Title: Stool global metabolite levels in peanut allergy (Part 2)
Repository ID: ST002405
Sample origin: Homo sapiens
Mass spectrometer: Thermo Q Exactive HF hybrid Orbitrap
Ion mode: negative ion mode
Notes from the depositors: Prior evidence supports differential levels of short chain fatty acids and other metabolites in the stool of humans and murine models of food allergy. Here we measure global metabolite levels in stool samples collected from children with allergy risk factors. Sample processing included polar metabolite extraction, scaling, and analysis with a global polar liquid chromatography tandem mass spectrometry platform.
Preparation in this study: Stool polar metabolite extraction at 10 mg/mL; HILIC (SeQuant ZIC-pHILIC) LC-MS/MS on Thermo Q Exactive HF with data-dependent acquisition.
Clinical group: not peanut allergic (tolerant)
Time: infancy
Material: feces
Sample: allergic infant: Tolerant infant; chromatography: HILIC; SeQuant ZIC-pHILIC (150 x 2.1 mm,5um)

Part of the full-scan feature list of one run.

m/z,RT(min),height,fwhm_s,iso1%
132.056,0.26,4.3e4,6,-
109.040,0.30,6.9e4,14,-
89.038,0.32,9.1e4,5,-
89.008,0.34,9.2e4,6,-
125.035,0.36,1.4e5,19,-
124.040,0.36,4.8e4,12,-
107.035,0.41,4.3e4,12,-
112.051,0.41,4.2e4,9,-
122.967,0.45,1.5e5,13,-
115.039,0.52,7.4e4,47,-
89.038,0.52,5.3e4,20,-
89.008,0.54,5.3e4,9,-
114.935,0.58,4.4e4,9,-
89.008,0.60,4.7e4,5,-
107.035,0.78,8.0e4,7,-
132.056,0.78,4.7e4,17,-
92.024,0.78,4.6e4,76,12
109.040,0.80,9.2e4,22,5
83.024,0.80,8.8e4,42,-
89.008,0.95,4.5e4,48,-
125.035,1.13,6.0e4,21,-
114.935,1.13,4.3e4,18,-
103.998,1.13,4.1e4,47,-
272.922,1.40,5.6e4,147,-
115.039,1.42,4.8e4,42,-
93.018,1.44,4.1e4,18,-
95.979,1.54,4.1e4,74,-
93.018,1.58,4.2e4,9,-
125.035,1.58,4.1e4,16,-
92.024,1.65,5.0e4,29,-
83.024,1.67,7.4e4,40,-
129.091,1.67,5.0e4,24,5
107.035,1.67,5.0e4,8,-
220.178,1.78,1.3e5,183,-
92.021,1.78,8.0e4,135,9
95.979,1.78,4.3e4,74,-
114.055,1.83,5.3e4,21,-
102.055,1.83,4.1e4,21,-
129.055,1.85,5.0e4,59,-
93.018,1.89,4.4e4,16,-
184.967,1.92,1.3e5,117,-
101.023,1.92,4.1e4,13,-
114.935,1.94,5.1e4,35,-
166.957,1.96,2.7e5,141,-
91.039,1.98,9.0e4,34,-
103.998,1.98,4.8e4,90,-
334.896,2.03,8.5e4,146,-
115.039,2.03,4.6e4,8,-
228.932,2.05,2.5e5,139,-
400.868,2.07,7.9e4,145,-
74.990,2.07,6.8e4,161,-
101.023,2.09,4.4e4,16,-
109.040,2.16,6.0e4,24,-
107.035,2.16,4.4e4,9,-
114.055,2.18,4.9e4,37,-
162.959,2.22,1.6e5,147,-
294.903,2.22,1.4e5,133,-
93.000,2.27,4.4e4,36,-
103.998,2.29,5.0e4,15,-
90.027,2.31,4.0e4,35,-
122.967,2.36,2.5e5,125,-
92.021,2.40,7.7e4,31,-
90.970,2.45,7.7e4,123,-
80.011,2.45,7.3e4,148,-
172.957,2.45,4.2e4,84,-
96.969,2.60,1.1e5,79,-
123.901,2.63,4.9e4,20,-
465.305,2.67,3.2e5,12,23
295.130,2.75,8.4e4,14,-
278.225,2.75,8.3e4,15,-
525.325,2.75,6.0e4,12,-
511.310,2.75,5.9e4,15,16
92.021,2.75,5.3e4,11,-
302.137,2.75,4.7e4,11,37
541.321,2.77,1.0e5,17,-
389.200,2.77,1.0e5,15,26
300.140,2.77,8.3e4,11,-
301.129,2.77,8.2e4,15,-
294.122,2.77,7.2e4,9,-
281.122,2.77,6.2e4,14,-
265.148,2.77,5.8e4,8,-
591.390,2.77,5.7e4,17,-
391.225,2.77,4.9e4,11,-
401.246,2.77,4.1e4,11,-
123.901,2.77,4.0e4,9,-
431.353,2.80,2.0e5,14,35
401.342,2.80,1.4e5,14,-
557.316,2.80,1.0e5,17,28
495.279,2.80,8.7e4,16,-
286.223,2.80,7.2e4,9,40
255.306,2.80,7.2e4,12,-
269.249,2.80,7.0e4,16,-
295.264,2.80,6.8e4,12,-
327.180,2.80,6.8e4,12,-
165.040,2.80,6.8e4,22,-
287.230,2.80,6.2e4,13,39
539.305,2.80,5.7e4,12,-
301.627,2.80,4.9e4,8,-
459.348,2.80,4.3e4,11,-
309.127,2.83,2.3e5,10,-
